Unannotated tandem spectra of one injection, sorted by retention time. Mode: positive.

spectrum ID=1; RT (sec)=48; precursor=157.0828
#mass,Relative
111.0746,117
111.1220,88
125.0050,52
139.0399,135
139.1129,113
141.0425,44
146.9352,92
157.0842,999
END

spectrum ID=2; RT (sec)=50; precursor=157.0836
#mass,Relative
100.0419,106
111.0770,98
157.0857,999
END

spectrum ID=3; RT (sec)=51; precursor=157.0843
#mass,Relative
100.1034,114
101.0587,183
124.9976,97
153.9640,162
157.0829,999
END

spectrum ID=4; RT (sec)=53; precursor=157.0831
#mass,Relative
97.0554,124
98.0869,84
115.0765,74
157.0813,999
END

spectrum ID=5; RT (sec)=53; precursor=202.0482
#mass,Relative
87.0294,78
93.0716,37
156.1383,485
172.0662,50
183.0491,65
183.1015,56
186.0842,61
187.1110,50
191.0427,68
202.0468,999
END

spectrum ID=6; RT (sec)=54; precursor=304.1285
#mass,Relative
95.0653,165
95.0839,233
110.0694,204
131.0582,283
136.0522,197
140.0501,165
141.0490,193
156.0781,548
173.0512,183
182.0635,466
271.1654,233
276.9731,197
283.0465,208
285.1320,218
286.0219,265
286.1177,319
302.1451,473
304.1328,999
END

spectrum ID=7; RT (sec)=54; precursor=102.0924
#mass,Relative
101.0673,175
102.0675,89
102.0921,999
102.1355,137
END

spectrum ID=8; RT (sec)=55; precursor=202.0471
#mass,Relative
115.0422,115
141.0892,20
156.1197,135
156.1379,122
167.0835,91
169.0863,87
187.1029,68
202.0504,999
END

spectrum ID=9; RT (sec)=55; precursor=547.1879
#mass,Relative
202.1252,41
233.0795,171
337.1061,999
338.0504,48
338.1030,314
339.1169,41
365.1207,55
END

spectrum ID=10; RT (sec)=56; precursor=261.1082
#mass,Relative
109.0918,150
112.1109,96
142.0779,142
143.1029,63
144.1015,152
151.0318,200
189.0803,193
197.1270,104
198.1487,127
203.0338,119
206.0712,76
214.1426,63
243.0175,124
244.1163,86
244.1683,175
261.1053,999
END

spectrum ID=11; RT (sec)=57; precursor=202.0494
#mass,Relative
87.0340,36
121.0529,137
121.1017,31
156.1380,332
157.1413,121
167.1041,85
182.0463,130
186.0861,115
202.0474,999
END

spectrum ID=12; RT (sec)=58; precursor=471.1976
#mass,Relative
158.0907,131
158.1199,135
220.0495,93
221.0122,102
225.1106,113
233.0779,102
233.1477,98
247.1014,75
261.1166,202
323.0132,95
337.0395,111
337.1017,999
340.1248,113
372.1106,93
397.9951,95
399.0601,87
409.0741,127
456.2969,89
END

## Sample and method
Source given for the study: environmental samples
Acquired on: maXis
Study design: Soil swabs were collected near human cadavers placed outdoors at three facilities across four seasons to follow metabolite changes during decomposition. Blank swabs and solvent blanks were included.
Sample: setting: semi-arid steppe facility; material: soil swab near human cadaver; method: reverse phase C18, positive ESI, maXis II; treatment: cadaver decomposition
Project: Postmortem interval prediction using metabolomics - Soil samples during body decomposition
